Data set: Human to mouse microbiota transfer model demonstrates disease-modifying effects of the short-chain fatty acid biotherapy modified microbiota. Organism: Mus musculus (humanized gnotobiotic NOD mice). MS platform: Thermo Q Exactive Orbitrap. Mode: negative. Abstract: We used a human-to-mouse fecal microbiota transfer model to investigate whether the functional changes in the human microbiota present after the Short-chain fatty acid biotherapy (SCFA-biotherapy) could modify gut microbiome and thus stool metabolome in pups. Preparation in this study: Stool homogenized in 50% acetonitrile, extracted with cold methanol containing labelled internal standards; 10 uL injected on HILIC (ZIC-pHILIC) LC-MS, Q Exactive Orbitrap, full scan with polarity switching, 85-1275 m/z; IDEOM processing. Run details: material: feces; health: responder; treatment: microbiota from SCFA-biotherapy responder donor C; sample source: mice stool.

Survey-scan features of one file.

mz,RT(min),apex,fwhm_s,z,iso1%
108.0452,8.54,2.7e5,18,-,-
153.0667,8.54,2.6e5,11,-,-
211.0721,8.56,1.9e6,39,-,-
208.0613,8.56,1.2e6,25,-,-
384.1296,8.56,7.1e5,63,-,-
139.0511,8.56,5.3e5,24,-,-
111.0086,8.56,4.5e5,29,-,-
376.0702,8.56,3.8e5,12,-,-
288.0550,8.56,3.7e5,31,-,-
313.1403,8.56,3.4e5,10,-,-
166.0531,8.57,9.8e5,70,-,-
178.0508,8.57,6.3e5,16,-,-
333.1087,8.57,5.3e5,22,-,-
290.0671,8.57,5.3e5,19,-,-
365.1963,8.57,5.0e5,61,-,-
364.1514,8.57,3.9e5,14,-,-
195.0660,8.57,3.7e5,90,-,-
568.1376,8.57,3.6e5,25,-,-
337.0922,8.57,2.9e5,6,-,-
248.1035,8.59,1.8e6,16,-,-
221.0123,8.59,1.4e6,17,-,-
238.0831,8.59,1.1e6,27,-,-
317.1136,8.59,7.9e5,30,-,-
324.1407,8.59,5.9e5,15,-,-
249.0428,8.59,3.1e5,11,-,-
262.1190,8.60,6.3e5,22,-,-
219.0062,8.60,4.7e5,13,-,-
401.1073,8.60,4.0e5,41,-,-
239.0675,8.60,3.4e5,25,-,-
595.1291,8.60,2.8e5,13,-,-
414.1394,8.62,4.0e5,45,-,-
336.1678,8.62,3.8e5,15,-,-
132.0664,8.63,2.1e6,15,-,-
261.0616,8.63,1.1e6,40,-,-
233.0555,8.63,4.5e5,17,-,-
363.1214,8.63,2.8e5,9,-,-
299.1243,8.65,1.1e6,35,-,-
193.0173,8.65,9.0e5,16,-,-
198.0405,8.65,7.3e5,32,-,-
122.0659,8.65,4.2e5,47,-,-
247.0393,8.65,4.0e5,26,-,-
129.0555,8.65,3.8e5,29,-,-
144.0664,8.65,3.1e5,21,-,-
410.1454,8.65,3.0e5,11,-,-
350.0892,8.65,3.0e5,15,-,-
142.0507,8.66,2.6e6,39,-,-
128.0351,8.66,1.7e6,21,-,-
139.0398,8.66,1.7e6,17,-,-
244.1293,8.66,8.6e5,54,-,-
282.1457,8.66,5.9e5,26,-,-
171.0775,8.66,3.1e5,25,-,-
308.0770,8.66,3.0e5,15,-,-
189.0398,8.68,2.1e6,51,-,-
125.0242,8.68,1.5e6,29,-,-
191.0017,8.68,1.3e6,14,-,-
347.1457,8.68,9.2e5,66,-,-
267.1232,8.68,5.6e5,34,-,-
212.1037,8.68,5.5e5,14,-,-
423.1487,8.68,3.5e5,11,-,-
240.0988,8.68,3.2e5,15,-,-
295.6089,8.68,3.0e5,9,-,-
174.0971,8.68,3.0e5,13,-,-
201.0878,8.68,2.9e5,15,-,-
365.1347,8.68,2.8e5,8,-,-
349.2015,8.68,2.6e5,12,-,-
367.1249,8.69,7.8e5,21,-,-
249.0614,8.69,3.8e5,17,-,-
290.1242,8.69,2.9e5,20,-,-
238.0364,8.69,2.9e5,13,-,-
372.1285,8.69,2.8e5,22,-,-
156.0772,8.71,1.8e6,12,-,-
134.0470,8.71,7.4e5,17,-,-
220.1186,8.71,3.8e5,7,-,-
250.0938,8.71,3.7e5,14,-,-
306.0971,8.71,3.4e5,27,-,-
279.1349,8.71,3.1e5,9,-,-
103.0034,8.71,3.1e5,8,-,-
287.0923,8.72,1.4e6,15,-,-
298.0926,8.72,1.4e6,17,-,-
162.0770,8.72,1.1e6,15,-,-
157.0504,8.72,7.7e5,17,-,-
262.0387,8.72,6.8e5,23,-,-
328.0703,8.72,6.1e5,16,-,-
336.1083,8.72,3.6e5,44,-,-
284.1258,8.72,3.2e5,7,-,-
186.0228,8.72,3.1e5,12,-,-
285.1334,8.72,2.8e5,18,-,-
323.1606,8.74,4.3e5,15,-,-
131.0347,8.74,3.7e5,26,-,-
202.0436,8.74,3.4e5,27,-,-
334.1134,8.74,3.4e5,34,-,-
317.0848,8.74,3.0e5,18,-,-
222.5985,8.75,8.2e5,15,-,-
161.0706,8.75,5.2e5,8,-,-
318.1185,8.75,3.8e5,33,-,-
161.0580,8.75,3.6e5,16,-,-
207.0507,8.75,3.4e5,26,-,-
257.0782,8.75,2.8e5,10,-,-
519.1479,8.75,2.8e5,5,-,-
175.0245,8.77,2.3e6,15,-,-
